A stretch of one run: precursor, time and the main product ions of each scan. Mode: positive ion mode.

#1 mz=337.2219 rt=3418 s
mz,intensity
57.007,33
58.928,43
81.052,10
83.049,13
84.930,8
87.003,100
89.024,7
106.965,7
108.993,16
125.857,6
133.179,10
136.053,7
137.017,6
148.902,18
150.035,10
175.062,23
176.912,6
178.896,6
184.049,7
191.042,8
196.016,9
213.983,8
216.013,9
222.156,7
224.101,7
227.205,10
232.224,10
234.975,8
241.837,11
248.883,6
259.008,12
267.304,12
269.054,14
278.897,16
287.144,18
319.144,27

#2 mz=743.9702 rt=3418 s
mz,intensity
120.045,18
132.963,18
158.968,13
168.885,17
191.944,29
281.270,17
356.292,15
427.946,17
429.301,21
439.331,14
455.163,15
469.276,14
470.550,13
470.892,25
473.187,14
509.599,26
511.886,100
513.119,19
520.269,16
522.158,13
531.215,14
537.971,18
538.760,36
539.078,22
542.270,16
559.819,14
577.364,20
578.758,18
586.961,14
592.863,12
620.852,50
628.077,28
637.054,16
665.121,15
702.471,12
715.676,28

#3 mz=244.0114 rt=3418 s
mz,intensity
58.008,6
69.012,22
86.049,3
86.964,4
97.081,6
104.910,6
112.138,9
113.934,20
115.051,34
115.959,4
117.987,4
119.057,7
129.096,2
131.932,18
132.985,4
133.958,16
136.021,8
143.896,7
144.921,5
145.943,7
157.865,2
159.843,19
160.973,8
161.958,100
162.987,9
164.015,13
169.868,4
172.028,9
173.856,4
180.013,4
187.937,3
190.043,8
215.987,10
217.993,54
233.904,4
236.028,12

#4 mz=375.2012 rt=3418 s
mz,intensity
54.929,14
69.089,6
90.922,7
91.928,11
99.065,100
109.088,13
133.907,12
136.979,7
155.132,9
160.993,11
201.241,14
207.027,7
215.096,7
220.259,9
224.106,10
231.197,10
234.031,8
240.877,7
241.882,9
252.051,21
269.731,7
270.101,13
285.281,11
286.818,32
288.720,11
299.844,15
302.280,10
306.087,11
311.229,7
313.183,9
315.132,7
321.235,7
339.322,26
347.070,7
357.095,37
361.058,7

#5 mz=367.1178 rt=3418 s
mz,intensity
56.960,7
59.088,8
84.989,14
102.941,2
109.093,2
116.967,3
120.889,1
128.938,2
135.177,1
143.916,2
183.089,1
196.968,6
225.990,46
243.970,100
245.256,1
246.109,1
258.038,2
262.046,7
276.948,2
304.993,2
307.056,2
322.765,1
325.153,1

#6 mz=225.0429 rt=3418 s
mz,intensity
56.962,15
59.931,9
71.877,11
73.005,46
74.034,23
74.993,16
77.046,11
77.931,51
81.019,7
86.016,7
89.045,6
90.985,22
92.071,15
93.099,24
93.967,18
98.121,9
109.105,16
110.899,10
117.996,62
120.027,14
121.951,38
133.176,6
135.974,11
139.976,87
148.954,61
149.976,100
155.100,6
163.984,13
180.041,6
182.013,8
191.857,9
196.077,18
198.025,20
209.941,22
211.852,7
213.778,7

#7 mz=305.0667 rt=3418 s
mz,intensity
56.926,13
68.995,16
94.971,8
121.027,8
122.977,11
133.075,6
134.937,12
145.017,41
147.056,12
149.052,7
151.143,6
160.876,50
161.896,7
162.941,99
164.011,100
171.011,12
173.026,18
189.083,8
190.940,8
203.039,8
207.220,7
215.003,11
217.063,39
218.973,99
220.890,6
222.997,7
232.971,7
240.878,7
244.962,81
253.994,6
259.168,23
259.784,8
262.739,11
263.087,20
276.967,6
287.009,9

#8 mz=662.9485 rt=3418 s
mz,intensity
96.882,14
195.141,14
207.015,29
321.855,21
385.333,23
386.373,16
388.335,17
390.032,18
406.347,17
413.375,22
426.762,20
435.757,16
452.010,28
454.429,21
456.004,24
469.884,18
486.776,40
497.893,18
511.538,32
512.053,37
512.759,31
515.981,25
526.788,26
527.323,27
537.777,34
538.744,31
539.849,100
557.251,19
580.114,29
582.249,22
589.620,26
591.488,45
618.228,20
621.607,26
621.912,69
635.305,27

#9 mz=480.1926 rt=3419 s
mz,intensity
86.078,26
149.071,23
151.095,31
166.953,44
167.959,27
168.789,41
199.006,21
223.127,57
224.013,36
225.171,67
227.207,100
227.897,27
229.177,48
230.811,23
239.165,35
240.181,22
241.091,62
241.998,42
272.043,21
281.267,21
288.187,24
298.338,28
299.016,88
300.806,45
301.113,64
301.918,31
302.982,62
355.062,24
355.956,46
357.015,78
358.674,26
371.091,32
372.315,61
373.209,55
418.094,24
445.094,42

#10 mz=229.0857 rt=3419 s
mz,intensity
55.031,11
57.008,5
67.047,4
68.969,24
70.999,5
73.021,7
80.950,5
83.051,7
85.099,3
88.036,12
89.007,3
93.040,2
95.010,5
97.084,5
98.953,2
100.074,100
101.106,2
105.035,4
107.989,5
109.112,6
114.022,17
115.089,12
123.154,2
135.008,2
145.124,3
147.119,2
150.959,11
155.018,2
159.109,2
169.196,2
172.944,2
183.085,4
200.764,2
201.120,4
210.910,2
218.977,2

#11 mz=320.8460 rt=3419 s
mz,intensity
75.073,11
82.891,5
98.950,100
109.116,4
121.090,4
123.142,3
135.113,6
143.063,4
147.115,2
148.904,5
158.814,3
159.140,2
177.910,2
187.000,3
189.189,2
192.850,3
194.962,3
199.069,5
208.944,5
217.114,5
218.018,2
220.067,5
229.157,4
233.075,2
233.785,2
242.040,2
246.984,5
250.035,4
262.891,3
269.307,4
269.735,7
274.749,5
276.063,3
279.317,2
302.754,2
304.217,5

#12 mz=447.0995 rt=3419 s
mz,intensity
56.933,12
70.999,30
73.026,24
74.023,2
75.056,6
85.093,22
91.088,21
93.026,7
99.126,31
100.041,7
148.951,100
151.026,7
153.034,2
166.975,28
168.963,3
204.926,6
223.131,6
225.026,14
226.885,8
241.305,3
325.944,4
326.947,7
327.329,3
341.205,3
342.868,19
344.891,6
345.341,3
347.342,3
358.219,3
359.023,31
360.004,12
360.926,85
401.020,2
428.761,3
429.159,4
431.117,3

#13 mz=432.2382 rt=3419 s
mz,intensity
72.970,7
89.115,9
92.018,9
96.909,6
98.965,30
117.063,8
119.031,100
129.071,12
135.146,47
144.869,11
149.025,9
152.004,7
169.019,13
173.041,9
199.969,6
208.926,7
228.773,10
243.240,7
280.822,6
317.925,8
326.935,27
343.910,26
345.779,6
350.909,5
352.013,6
355.273,18
356.319,7
358.650,11
359.882,15
360.868,15
370.019,8
382.176,8
413.949,24
414.492,6
415.300,9
416.830,7

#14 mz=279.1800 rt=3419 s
mz,intensity
42.952,6
56.966,39
67.044,11
69.072,18
71.030,10
73.007,51
81.029,13
85.009,9
91.067,60
95.112,22
101.027,6
109.104,22
111.065,5
112.998,7
121.112,6
125.083,8
134.890,7
137.080,9
148.846,6
149.860,12
151.039,25
161.079,6
165.153,13
170.145,6
178.955,8
203.122,8
209.059,10
225.038,16
235.216,5
239.213,6
245.223,10
245.946,5
252.955,6
263.047,7
265.034,54
266.969,100

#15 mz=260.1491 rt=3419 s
mz,intensity
54.906,37
57.895,6
69.039,14
71.082,5
84.068,11
94.933,10
101.075,6
102.029,12
104.978,5
109.129,10
110.950,13
111.983,8
113.068,100
117.884,5
123.012,10
129.053,5
147.130,8
153.192,5
155.119,7
160.018,6
161.972,13
166.831,7
171.139,5
174.966,4
181.115,7
193.014,4
197.033,6
198.124,4
214.102,4
216.181,6
217.852,5
218.162,10
218.869,6
232.051,7
234.232,4
241.773,5

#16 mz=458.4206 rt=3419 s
mz,intensity
65.004,5
82.996,9
85.963,10
87.037,6
88.071,8
109.117,9
121.054,7
127.092,100
128.155,8
135.957,5
153.137,12
180.986,38
199.217,18
201.993,5
203.100,46
205.003,5
206.863,6
210.205,12
211.161,8
245.996,5
282.988,5
286.860,6
311.939,5
316.074,9
355.131,8
363.048,6
371.071,6
382.134,6
416.173,8
417.131,10
422.039,8
423.014,5
425.242,5
440.870,6
442.101,12
442.972,8

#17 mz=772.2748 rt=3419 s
mz,intensity
90.946,45
166.877,33
183.945,20
220.895,63
222.024,38
223.106,18
225.055,74
226.982,67
239.100,100
239.915,42
241.153,72
295.062,25
296.146,29
297.041,49
298.999,56
300.167,38
300.875,31
325.967,18
329.200,25
355.962,17
358.729,22
360.815,18
369.033,32
442.317,27
444.085,21
509.824,37
510.169,19
513.976,31
521.863,18
522.928,24
526.033,35
541.810,37
548.010,21
549.827,27
551.849,21
577.980,17

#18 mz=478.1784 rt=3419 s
mz,intensity
73.036,21
144.935,7
149.001,51
150.099,15
150.983,14
166.953,43
167.984,10
169.081,24
220.914,46
221.278,17
222.127,11
223.028,51
224.843,12
225.170,44
225.980,23
226.990,59
229.144,10
239.102,79
239.824,16
240.222,29
241.066,61
243.847,7
280.949,13
283.059,11
284.917,8
295.101,25
296.215,21
297.070,71
299.059,31
300.207,18
301.019,82
315.160,14
355.144,12
369.183,16
369.921,10
371.116,100

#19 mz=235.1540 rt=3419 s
mz,intensity
54.902,2
57.017,96
81.071,3
84.008,1
85.041,4
91.089,1
93.121,2
101.098,3
105.024,2
107.033,2
109.101,3
111.070,1
119.043,4
121.006,4
123.066,7
133.083,4
147.085,4
148.900,1
155.997,1
156.862,2
158.881,1
161.162,2
163.067,1
173.216,2
174.079,3
175.122,3
179.055,100
179.804,1
192.930,1
217.014,4
217.889,1
218.254,2
219.008,3

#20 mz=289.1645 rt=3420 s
mz,intensity
54.902,12
56.992,13
64.893,8
70.938,12
84.974,7
95.085,9
99.028,100
109.144,14
111.113,7
115.973,6
121.108,8
123.136,14
125.075,19
135.008,7
136.070,7
136.976,10
145.094,10
147.096,7
154.971,10
156.934,8
161.006,13
162.974,11
163.966,33
171.106,8
175.925,10
176.817,6
191.088,6
197.095,6
216.022,6
216.996,18
219.984,17
227.176,7
228.896,15
243.076,18
247.926,6
272.042,6

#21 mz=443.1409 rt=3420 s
mz,intensity
56.969,7
70.994,14
80.943,1
121.098,5
139.124,15
149.034,3
157.043,2
167.025,2
185.162,28
203.101,100
203.901,1
205.184,1
221.150,2
222.155,2
239.076,3
240.161,3
315.136,3

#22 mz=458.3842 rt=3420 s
mz,intensity
71.066,8
72.974,9
99.045,10
109.098,43
111.044,7
117.055,9
126.086,11
127.134,100
129.083,12
135.043,9
181.104,37
182.018,7
194.914,17
196.923,9
199.133,24
201.869,10
203.063,56
212.990,9
220.125,7
229.103,15
234.130,8
246.080,11
247.069,10
273.211,7
311.997,15
326.687,10
335.122,7
349.062,10
350.840,14
354.142,13
360.117,12
374.034,8
379.141,7
382.886,14
396.375,10
440.147,20

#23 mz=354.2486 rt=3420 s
mz,intensity
55.029,15
57.026,21
58.946,68
71.038,16
71.955,8
87.024,100
94.911,11
99.004,8
101.004,25
103.137,45
114.151,7
141.953,16
150.876,9
153.953,9
210.080,7
214.823,8
222.949,6
225.138,7
230.122,9
231.123,8
236.919,8
238.872,9
241.894,9
244.944,6
249.815,7
268.739,7
275.874,7
277.718,8
283.279,9
284.275,14
288.963,11
290.306,9
291.139,10
312.816,7
326.199,16
336.994,8

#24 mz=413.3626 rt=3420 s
mz,intensity
56.992,61
71.020,84
85.038,94
86.036,24
101.045,72
101.870,16
110.989,33
114.993,24
129.009,100
136.079,34
142.912,23
147.142,46
160.965,16
163.064,16
171.097,16
174.062,20
176.201,20
188.875,22
189.219,26
202.171,15
239.194,38
240.231,14
244.978,18
271.060,15
271.926,22
272.242,19
295.344,19
301.107,91
328.374,25
335.915,26
355.950,19
367.376,21
368.670,17
384.247,17
385.185,13
395.108,28

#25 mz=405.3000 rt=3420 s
mz,intensity
56.922,49
71.064,54
90.929,17
94.932,12
143.990,13
148.950,49
151.050,36
152.052,18
167.056,22
167.979,24
168.837,17
173.017,12
222.063,40
223.060,29
223.928,16
224.862,32
226.006,70
227.102,100
227.987,60
239.153,21
239.939,40
240.923,39
242.146,35
281.127,14
282.933,15
296.240,14
296.983,31
298.042,94
300.026,13
300.908,15
301.767,22
316.092,21
317.383,12
340.865,13
369.368,12
387.259,32

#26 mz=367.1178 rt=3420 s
mz,intensity
58.963,16
71.014,6
74.895,3
84.887,9
87.020,4
88.115,3
100.931,100
125.913,4
142.052,4
144.848,2
158.886,3
159.199,3
181.075,3
197.772,2
206.213,4
210.978,2
223.174,4
225.817,4
226.119,7
226.848,4
227.202,4
234.153,2
243.891,12
244.266,2
245.088,30
247.783,3
257.733,2
263.011,4
265.986,3
287.179,2
294.915,5
305.354,2
326.899,3
332.385,2
350.038,3
350.379,4

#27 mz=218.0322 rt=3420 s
mz,intensity
44.906,10
45.992,3
54.896,12
55.966,5
58.993,3
69.050,2
70.067,3
71.984,3
73.056,2
80.975,3
83.030,10
84.038,13
86.946,2
88.960,5
89.957,3
98.892,2
100.048,100
101.041,14
104.984,3
111.024,20
112.009,21
112.981,2
123.123,2
129.092,6
130.084,6
131.949,2
147.089,2
155.097,8
156.151,40
159.915,10
161.990,9
172.857,5
173.186,4
174.123,24
175.950,2
200.010,5

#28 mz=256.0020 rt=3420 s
mz,intensity
56.963,49
59.998,73
69.984,45
71.078,34
84.047,45
85.108,30
89.039,100
95.092,31
96.959,16
98.080,19
100.899,18
107.130,34
109.118,23
111.133,42
123.085,29
126.149,18
133.094,19
134.984,35
142.146,31
144.950,16
159.036,21
167.213,21
167.938,18
169.121,24
172.033,38
179.905,22
185.968,22
196.158,69
198.079,18
211.123,17
213.879,46
221.228,24
227.862,18
232.957,37
238.269,40
239.199,39

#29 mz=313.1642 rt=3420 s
mz,intensity
54.917,78
56.979,5
68.936,2
72.984,2
79.024,5
81.004,45
90.992,81
91.976,46
97.093,1
99.103,12
99.955,2
109.141,2
125.108,2
148.980,34
149.917,28
153.018,5
222.035,1
224.160,1
225.036,100
225.934,4
226.265,1
227.036,1
228.119,1
241.035,1
242.036,1

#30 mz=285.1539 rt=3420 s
mz,intensity
54.923,9
56.980,11
62.953,8
71.089,5
83.044,5
85.011,9
88.017,16
89.019,9
99.001,28
109.102,6
112.090,10
117.004,8
124.957,5
131.924,9
133.989,6
142.029,27
143.105,14
144.169,28
157.935,9
159.979,100
160.853,7
161.954,5
170.083,15
171.994,11
177.955,4
188.029,13
197.173,5
211.091,4
213.985,7
216.007,56
227.060,3
231.960,3
233.925,14
244.060,17
262.080,4
268.902,16

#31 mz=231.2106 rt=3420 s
mz,intensity
55.028,48
56.948,27
69.972,37
72.985,43
78.900,31
80.989,66
93.110,41
99.129,31
100.018,38
100.991,75
104.970,66
107.047,73
111.073,54
116.872,24
121.079,100
129.060,86
133.148,28
144.098,45
145.073,35
147.193,34
149.035,54
151.077,31
157.032,78
159.026,43
160.192,22
161.176,57
170.013,22
171.060,89
174.876,25
175.971,23
184.967,44
186.886,23
189.095,51
203.139,22
212.874,42
213.198,98

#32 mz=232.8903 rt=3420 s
mz,intensity
54.935,8
56.913,6
58.925,4
83.037,8
84.056,3
84.904,10
89.093,4
93.012,9
94.043,4
95.099,4
99.086,9
101.024,14
102.965,5
111.083,53
113.098,4
116.973,3
128.974,8
132.930,3
135.057,3
139.984,5
146.918,7
150.062,4
155.024,68
160.016,7
160.991,4
167.817,4
173.051,100
173.858,5
189.097,5
192.011,5
195.925,11
198.878,5
199.205,8
216.074,5
217.161,82
219.842,3

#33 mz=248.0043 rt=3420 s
mz,intensity
54.929,9
56.954,35
58.994,33
68.974,5
71.012,5
83.018,8
86.062,26
94.905,4
104.969,9
107.023,13
109.122,11
111.060,5
115.081,5
118.091,54
131.037,9
133.078,10
134.990,15
136.992,15
142.033,5
144.945,4
147.077,14
148.928,14
150.962,5
160.102,13
161.112,100
163.132,11
164.908,5
175.047,7
191.014,8
193.215,68
205.182,5
207.191,4
221.119,5
223.186,4
224.972,6
231.061,19

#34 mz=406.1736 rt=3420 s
mz,intensity
56.903,29
71.078,64
71.927,36
72.994,34
102.092,23
130.036,16
132.843,21
135.110,16
136.088,17
141.178,33
147.172,23
148.998,45
156.134,23
163.093,54
179.054,36
207.012,22
222.160,19
222.994,67
225.165,51
226.025,33
227.072,100
228.881,26
231.004,26
241.109,48
242.157,35
263.122,20
288.187,20
297.336,16
298.932,58
301.017,24
301.929,35
316.682,15
332.947,36
347.817,15
388.193,24
391.865,27

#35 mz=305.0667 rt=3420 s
mz,intensity
54.958,9
56.942,3
68.962,36
73.031,6
81.051,6
83.077,8
88.108,4
99.084,25
100.052,3
100.971,3
111.105,100
111.861,7
112.997,17
132.126,3
141.909,3
142.934,5
159.914,23
163.020,4
169.925,4
178.081,3
188.068,4
198.982,5
213.950,4
215.246,13
216.064,9
218.050,3
218.952,7
233.043,3
234.015,4
244.068,5
245.035,4
247.871,3
270.892,5
275.884,5
276.256,4
286.143,3

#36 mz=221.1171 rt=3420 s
mz,intensity
54.982,1
57.014,6
58.931,2
73.974,59
74.979,5
76.000,2
86.027,1
87.075,8
88.055,3
91.000,100
92.008,58
93.067,2
94.102,2
94.992,3
105.071,3
107.049,1
113.953,1
119.059,1
122.108,2
133.921,2
136.150,2
136.882,2
137.931,2
140.032,10
147.027,1
161.044,1
162.084,2
164.135,3
165.830,3
166.145,4
175.968,2
180.005,3
193.916,3
204.076,3
206.912,1
207.975,3

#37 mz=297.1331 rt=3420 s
mz,intensity
54.906,8
55.892,6
69.060,9
70.092,13
73.047,17
73.931,15
75.029,12
85.042,6
87.068,7
90.991,17
92.005,9
97.096,5
99.017,21
113.089,3
123.110,4
151.042,8
156.081,6
174.789,5
182.081,8
198.930,4
217.236,5
225.205,16
225.959,49
227.012,46
227.972,100
233.952,5
234.776,3
238.131,4
241.138,4
256.140,10
269.744,5
280.087,14
280.694,4
281.080,8
282.134,11
284.065,9

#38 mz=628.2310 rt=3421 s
mz,intensity
149.159,26
150.060,15
166.957,20
220.998,64
221.865,23
222.990,37
224.974,57
225.929,35
227.154,23
228.190,40
228.916,31
229.937,26
239.056,30
240.216,100
241.109,64
242.076,23
284.976,25
297.042,87
298.134,38
299.002,40
300.219,41
301.143,72
302.973,21
354.687,19
356.846,25
369.046,25
371.128,74
373.076,48
381.021,16
431.339,19
510.519,17
511.945,15
564.359,19
602.119,16
608.003,31
610.170,28

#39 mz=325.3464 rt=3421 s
mz,intensity
56.938,100
58.891,14
68.953,43
71.028,19
83.101,44
83.950,7
84.957,45
95.061,13
96.993,32
98.976,12
100.023,7
100.869,6
104.979,13
109.067,12
110.974,15
112.991,9
115.074,8
115.904,7
121.035,12
123.042,15
127.077,14
133.070,20
134.998,7
137.104,12
141.014,6
148.860,6
150.983,8
161.016,12
167.034,8
178.981,8
181.066,8
194.957,11
213.151,11
237.170,11
247.126,9
307.087,20

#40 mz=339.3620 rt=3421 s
mz,intensity
54.923,33
57.021,100
67.039,14
68.952,59
71.040,74
81.104,14
83.018,32
85.046,44
94.923,16
95.877,14
96.986,32
101.081,29
109.095,21
121.073,10
123.056,29
132.869,17
135.058,21
144.934,22
149.106,21
153.011,19
159.912,13
163.147,11
171.975,16
177.199,22
179.210,14
192.065,14
198.252,11
219.173,10
227.992,14
235.041,15
243.864,17
247.195,16
268.034,13
285.288,11
321.097,27
337.222,20

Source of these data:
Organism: Homo sapiens
Acquired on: Orbitrap Eclipse
Preparation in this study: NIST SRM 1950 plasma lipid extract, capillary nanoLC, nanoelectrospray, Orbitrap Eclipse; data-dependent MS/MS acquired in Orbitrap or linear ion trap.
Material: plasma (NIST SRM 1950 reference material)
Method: MS/MS in quadrupole linear ion trap
Study: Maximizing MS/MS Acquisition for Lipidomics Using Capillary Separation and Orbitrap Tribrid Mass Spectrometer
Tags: lipidomics, nanoLC, tribrid instrument
